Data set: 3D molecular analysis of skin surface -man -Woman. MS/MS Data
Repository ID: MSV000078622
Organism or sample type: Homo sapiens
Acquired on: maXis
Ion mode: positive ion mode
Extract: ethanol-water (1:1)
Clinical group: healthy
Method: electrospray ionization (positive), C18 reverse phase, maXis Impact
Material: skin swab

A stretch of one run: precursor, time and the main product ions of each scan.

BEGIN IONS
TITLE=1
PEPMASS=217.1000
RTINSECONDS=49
137.9814 100
199.9846 57
200.0268 50
210.1099 91
215.0780 50
END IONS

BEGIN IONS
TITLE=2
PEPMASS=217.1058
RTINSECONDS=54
131.0043 33
139.9899 8
144.0792 26
148.0529 8
161.0527 11
174.9704 23
197.0178 35
201.1036 39
203.8445 23
217.1071 100
END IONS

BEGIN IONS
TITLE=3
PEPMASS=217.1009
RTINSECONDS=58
110.9746 100
183.1111 100
199.0961 95
END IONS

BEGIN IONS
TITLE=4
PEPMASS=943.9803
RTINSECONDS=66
168.1741 15
191.1863 63
340.8326 100
344.2843 75
345.1453 70
359.1148 12
368.1876 15
391.1041 70
441.2172 78
480.2298 12
540.4951 15
545.9504 63
595.5104 12
652.6473 80
724.9210 53
735.6512 82
829.1091 55
895.4015 15
END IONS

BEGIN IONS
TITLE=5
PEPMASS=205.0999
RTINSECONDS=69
90.0852 25
117.0606 37
118.0619 37
119.0653 34
143.0774 22
146.0591 29
163.9397 37
169.0813 30
184.9551 29
185.9906 23
188.0710 100
188.1984 12
189.0748 42
END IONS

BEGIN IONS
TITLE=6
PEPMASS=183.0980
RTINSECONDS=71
99.9710 19
113.9696 25
114.9726 19
123.0861 17
136.0775 20
139.9615 20
140.9640 14
141.9322 19
141.9592 38
142.0033 5
159.9707 35
160.9666 19
165.0578 19
166.0514 15
183.0992 100
END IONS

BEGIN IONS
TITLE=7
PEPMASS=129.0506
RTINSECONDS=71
111.9874 100
113.5875 43
127.0906 73
END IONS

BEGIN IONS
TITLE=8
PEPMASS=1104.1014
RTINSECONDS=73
107.9613 29
120.0556 29
183.1047 100
229.1119 22
413.3964 4
429.4674 3
434.3794 4
438.1249 24
480.9848 3
708.8492 20
731.7214 12
809.8689 31
883.0805 16
943.9949 22
948.4180 19
968.6365 13
981.9067 14
987.1276 22
1004.9036 7
1007.7891 10
1013.0465 25
1014.9922 25
1052.2125 17
1068.8116 24
1100.2793 15
END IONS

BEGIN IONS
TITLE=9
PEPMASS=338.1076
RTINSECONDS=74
211.9803 69
219.0186 77
224.1224 98
264.9078 52
298.2168 69
299.1180 46
299.8757 77
311.1537 69
319.1850 100
332.2195 63
338.1028 100
END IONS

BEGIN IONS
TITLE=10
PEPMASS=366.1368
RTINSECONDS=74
145.1033 11
205.1340 100
214.9931 82
254.7193 48
280.0653 73
286.2848 100
301.0936 95
307.2724 95
324.1611 64
325.0970 43
337.0291 66
338.0309 64
342.9190 48
END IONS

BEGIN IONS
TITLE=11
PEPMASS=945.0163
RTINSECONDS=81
127.0951 12
174.9387 86
250.1784 100
594.7312 64
606.1825 50
670.9980 62
753.8468 36
807.9385 21
810.8716 52
831.9772 76
849.7357 64
860.3277 93
927.3115 45
940.8215 74
END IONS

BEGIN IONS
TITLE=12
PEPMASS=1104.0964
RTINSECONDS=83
133.9157 5
181.0775 42
182.0542 15
183.0948 100
185.1041 49
187.0616 52
418.1365 38
527.1736 38
539.0342 36
540.9119 22
560.7875 14
777.3728 30
780.4613 7
791.7391 23
807.9042 52
808.9914 35
816.2651 33
833.7754 26
838.8165 34
895.5985 55
906.7646 32
943.9868 40
944.0419 12
1011.9067 43
END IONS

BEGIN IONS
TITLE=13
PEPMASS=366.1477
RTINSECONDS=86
309.1981 88
312.6796 14
319.0964 100
366.1508 100
END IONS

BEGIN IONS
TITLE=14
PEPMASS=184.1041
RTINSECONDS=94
77.9257 15
97.9679 90
109.0248 74
132.0862 54
141.9563 51
143.9931 21
159.9672 100
160.0035 50
164.1386 38
165.0860 61
165.1039 78
168.0915 67
184.1008 69
END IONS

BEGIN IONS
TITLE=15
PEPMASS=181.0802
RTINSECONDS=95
80.0447 41
123.0508 81
133.9778 80
137.8714 65
140.9475 61
141.9616 98
156.1337 70
159.9685 50
165.1192 89
172.0602 100
END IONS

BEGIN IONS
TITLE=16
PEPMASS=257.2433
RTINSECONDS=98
97.0986 73
114.9791 71
132.1207 84
159.1337 34
163.1458 66
168.0298 59
173.1560 75
187.1707 79
193.0459 71
197.0458 96
207.1661 79
212.0010 95
214.9935 57
215.1949 46
227.0081 61
227.0831 64
227.1521 100
233.0635 79
239.1524 57
241.1479 73
END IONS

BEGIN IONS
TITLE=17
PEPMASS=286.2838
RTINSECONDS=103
101.0566 91
103.0714 100
113.1277 74
132.9662 11
139.1129 81
157.0566 78
159.9961 91
229.2205 69
247.2219 52
261.0191 19
END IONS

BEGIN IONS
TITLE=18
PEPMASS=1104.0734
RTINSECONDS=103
138.1825 15
183.0805 28
183.1020 100
195.0782 21
223.1324 22
458.9044 11
512.9989 25
847.8461 17
889.2608 9
902.1450 4
943.9506 14
1055.8124 10
1056.6792 16
1085.6071 8
1089.2234 14
END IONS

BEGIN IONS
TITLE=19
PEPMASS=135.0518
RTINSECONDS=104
94.5019 9
95.0463 36
135.0537 100
END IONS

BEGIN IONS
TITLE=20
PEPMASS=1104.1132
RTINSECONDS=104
181.0835 35
183.1032 100
184.0983 25
189.8953 8
210.0494 27
224.0937 36
263.0069 31
538.3925 37
565.1703 28
791.7173 26
870.7455 43
931.9853 30
943.9447 13
943.9971 23
945.2722 10
945.9943 27
954.0368 28
END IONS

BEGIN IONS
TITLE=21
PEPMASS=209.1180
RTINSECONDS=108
105.0389 48
135.0559 61
149.0668 100
149.1009 43
END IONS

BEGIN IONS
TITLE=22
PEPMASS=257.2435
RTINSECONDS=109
168.9882 22
197.0289 17
197.9771 18
201.1232 30
216.9208 26
218.9688 23
231.0502 21
239.1553 17
255.0628 24
255.1677 21
257.2457 100
END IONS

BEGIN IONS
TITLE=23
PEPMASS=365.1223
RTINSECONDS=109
120.0752 70
124.9502 30
169.0607 100
186.0830 45
280.0757 26
283.1518 66
312.9014 79
322.2507 64
323.0050 9
325.2661 42
331.2593 42
331.2847 43
343.4098 100
363.2626 68
END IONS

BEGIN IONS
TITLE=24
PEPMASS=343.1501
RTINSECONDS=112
123.1169 52
127.9513 40
163.0726 100
183.0894 27
187.0016 60
207.0598 39
233.0813 57
269.9495 11
301.0730 33
323.2337 35
341.2620 44
END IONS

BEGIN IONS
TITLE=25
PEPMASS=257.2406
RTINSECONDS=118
97.9673 32
107.0843 61
107.9614 46
131.9834 86
133.0855 32
140.0511 100
145.1226 68
163.1482 59
165.9054 22
166.0772 54
171.1347 80
173.0171 49
182.8957 42
185.0093 85
187.1624 53
195.9157 34
202.8246 8
213.9294 88
223.0490 76
225.7921 20
239.1553 97
END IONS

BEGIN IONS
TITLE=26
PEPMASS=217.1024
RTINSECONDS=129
135.0559 39
144.0838 43
198.9584 35
217.0999 100
END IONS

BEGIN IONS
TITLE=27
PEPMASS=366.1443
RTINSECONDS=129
242.9251 100
279.0273 53
279.9290 9
292.8998 47
304.8597 62
305.1934 53
335.0664 47
342.0575 41
END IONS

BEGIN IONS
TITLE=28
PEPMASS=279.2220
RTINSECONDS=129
113.0578 70
121.0324 61
126.9852 71
127.0435 67
163.0313 100
184.0954 58
194.0315 58
200.1196 61
206.0931 74
213.9149 68
227.9084 52
233.1210 62
233.9605 65
239.9747 8
240.9561 39
247.2468 62
256.0251 8
259.0135 50
272.9238 45
END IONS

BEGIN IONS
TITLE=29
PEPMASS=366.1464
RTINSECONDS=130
79.8721 29
181.9280 49
215.0634 44
215.1159 95
225.0510 100
226.8940 58
233.0907 59
237.7385 36
246.0184 44
249.2349 32
260.0808 56
305.1413 59
308.6978 10
313.2606 63
331.6723 51
339.2180 73
356.6769 8
END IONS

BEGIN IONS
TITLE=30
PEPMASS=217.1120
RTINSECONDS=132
100.0328 45
100.0874 51
133.9272 62
176.9266 100
179.0349 81
197.0121 74
END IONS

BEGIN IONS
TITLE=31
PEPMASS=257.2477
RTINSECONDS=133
97.1005 44
105.0692 33
123.1148 47
125.0926 41
133.0901 29
145.0171 47
145.1250 50
153.1279 26
154.1320 24
199.0679 25
213.0715 57
219.2102 36
221.2187 48
231.9374 44
232.2891 39
234.9357 28
237.2906 18
255.2216 34
257.2505 100
END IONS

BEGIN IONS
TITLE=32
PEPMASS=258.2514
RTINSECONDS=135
84.0358 41
91.1025 57
103.9887 84
109.1018 73
133.0924 100
143.1013 87
148.0843 68
153.1305 100
178.9151 57
204.1349 93
207.1775 93
215.0022 84
218.9482 71
238.1499 73
241.0521 57
241.1571 95
END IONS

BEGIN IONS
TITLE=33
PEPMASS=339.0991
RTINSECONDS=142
100.0150 23
113.0558 5
197.9745 31
228.8863 29
244.9957 26
265.2583 22
336.9274 17
337.1001 100
337.3148 30
END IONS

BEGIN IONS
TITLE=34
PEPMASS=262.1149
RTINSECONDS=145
162.9118 74
201.9170 72
213.0482 100
260.1257 85
END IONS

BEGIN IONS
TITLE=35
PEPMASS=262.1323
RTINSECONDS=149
146.9579 100
151.0124 76
164.9890 65
175.0758 85
186.9311 80
199.1524 83
224.8929 87
237.9412 72
243.0773 70
262.1329 74
END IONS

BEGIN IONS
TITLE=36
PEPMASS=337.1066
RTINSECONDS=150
137.0432 36
141.0824 30
142.9943 14
153.0641 43
174.2236 4
191.0215 30
214.7572 4
223.0938 27
225.1081 30
243.0153 26
253.0168 10
260.1003 38
266.9889 26
274.0531 41
279.2006 21
279.7662 11
295.0978 11
322.3153 30
330.8648 34
331.1219 22
335.2125 19
337.1069 100
END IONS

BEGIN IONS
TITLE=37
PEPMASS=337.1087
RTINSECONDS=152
101.1107 10
198.1901 35
198.9726 22
214.1451 38
230.0500 23
247.0561 34
263.1618 26
269.0742 47
295.9703 24
309.8882 23
319.1927 25
329.9531 40
335.1359 19
337.1073 100
END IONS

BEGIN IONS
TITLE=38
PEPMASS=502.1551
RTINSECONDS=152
88.0121 10
243.0711 68
287.0233 42
299.1701 38
389.2254 62
412.0321 8
446.8545 100
465.0045 73
465.1033 55
495.5420 8
499.4842 47
END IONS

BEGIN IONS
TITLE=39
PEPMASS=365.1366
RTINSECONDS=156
105.0019 71
145.0315 83
153.1304 92
247.8951 21
269.0218 96
269.0577 44
277.1521 96
281.1325 27
305.9623 31
322.1649 100
349.0872 79
363.1412 65
363.2019 69
363.3384 50
END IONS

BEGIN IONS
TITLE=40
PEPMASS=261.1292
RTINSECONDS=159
89.9379 63
132.0999 81
159.0733 42
164.9888 54
166.9760 90
186.9608 12
189.0732 96
211.1438 65
219.9564 100
221.0351 96
223.0922 77
237.9471 58
242.1687 23
259.1123 65
END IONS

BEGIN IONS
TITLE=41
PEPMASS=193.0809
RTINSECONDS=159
94.0669 95
108.9376 81
135.0512 79
149.9477 90
156.0007 100
164.9862 93
178.9682 93
END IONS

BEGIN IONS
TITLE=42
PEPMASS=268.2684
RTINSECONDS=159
97.0965 48
109.1017 70
127.1265 54
133.0625 84
137.0966 79
163.8200 8
167.0352 44
183.0302 77
202.9847 61
204.0978 56
207.1008 80
225.0001 56
229.2233 100
229.9803 51
233.1118 52
249.0400 64
263.9726 54
266.1761 67
END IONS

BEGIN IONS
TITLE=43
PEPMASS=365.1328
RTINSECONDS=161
185.8930 26
221.0472 20
235.0487 18
240.9563 21
249.1219 19
261.0576 18
295.1421 19
298.9463 25
326.3583 16
343.1739 11
357.0982 3
365.1318 100
END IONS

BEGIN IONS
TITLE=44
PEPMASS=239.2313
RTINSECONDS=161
106.1000 70
133.0832 74
151.1004 89
181.0887 96
195.1087 83
203.0671 83
219.0778 55
230.9473 62
234.1555 11
237.1129 100
END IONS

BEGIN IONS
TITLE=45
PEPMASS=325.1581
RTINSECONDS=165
102.8693 24
105.0753 25
170.9940 22
175.0308 23
182.0084 24
192.1154 16
206.0530 22
209.1300 22
223.0965 31
224.0965 28
227.1428 34
239.0567 30
243.2291 17
247.1340 19
267.2762 27
284.2680 15
284.7649 17
285.2730 100
285.8642 9
286.2816 25
288.8366 35
301.1353 19
303.2874 23
303.8908 10
304.2899 24
307.1296 25
323.1444 29
325.1542 24
END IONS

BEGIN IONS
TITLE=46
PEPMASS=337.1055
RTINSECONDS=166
102.0092 34
159.0860 3
160.0413 19
193.0817 5
209.9685 24
221.1329 9
223.0817 22
223.2453 26
225.1107 29
233.8814 12
235.2196 6
251.1238 11
267.0862 29
269.8026 4
271.0398 21
275.0818 28
281.1793 26
290.8766 26
296.0386 18
310.1473 20
322.3186 18
335.2196 15
337.1041 100
END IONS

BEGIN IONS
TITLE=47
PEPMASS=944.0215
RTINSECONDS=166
210.0349 60
250.9661 72
286.9119 85
296.1105 100
399.1952 83
418.4297 11
459.5312 13
471.1058 68
497.0360 53
501.1444 66
540.7731 45
681.5414 40
684.4699 23
684.8292 26
685.1470 19
685.3658 26
686.2988 60
751.9740 13
813.0612 47
840.2881 26
855.1054 85
924.1448 36
940.3154 72
END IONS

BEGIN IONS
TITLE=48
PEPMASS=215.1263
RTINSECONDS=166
91.0531 43
100.1124 40
112.0148 35
115.0495 51
132.0406 43
141.0918 50
149.0911 42
149.1300 9
159.1136 32
181.0780 34
195.0336 21
199.0961 100
199.9479 43
END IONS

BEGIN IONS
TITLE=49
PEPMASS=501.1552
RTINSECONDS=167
123.0508 29
146.9626 6
166.9169 7
179.0002 24
184.0684 29
193.2117 24
222.0840 29
234.8991 29
249.0747 22
255.1263 15
275.0851 21
277.1190 35
283.1517 33
299.1354 26
301.0766 27
301.1802 6
323.1444 23
332.1001 26
340.3222 13
349.3810 19
361.1110 34
405.2544 21
411.9812 24
415.0247 9
452.1710 24
470.2593 28
495.0499 17
501.1571 100
END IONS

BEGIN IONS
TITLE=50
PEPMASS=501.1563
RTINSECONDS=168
151.0318 7
161.0197 7
166.0643 6
167.0404 7
185.0743 8
187.9473 8
190.9498 9
211.9863 6
228.1278 6
236.0169 8
239.0814 9
285.1718 6
305.1099 9
311.0276 6
314.1065 8
315.0950 8
333.1201 7
337.1097 11
384.1684 6
387.0801 7
387.1545 8
387.2485 7
409.1260 9
425.1290 6
433.3802 9
494.5584 6
499.2122 7
501.1564 100
END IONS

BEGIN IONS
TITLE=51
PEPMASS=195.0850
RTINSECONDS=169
133.0878 12
138.0607 24
140.1806 8
151.0392 26
169.0011 27
177.0907 34
182.0837 34
192.9987 17
193.0844 28
193.1047 51
195.0867 100
END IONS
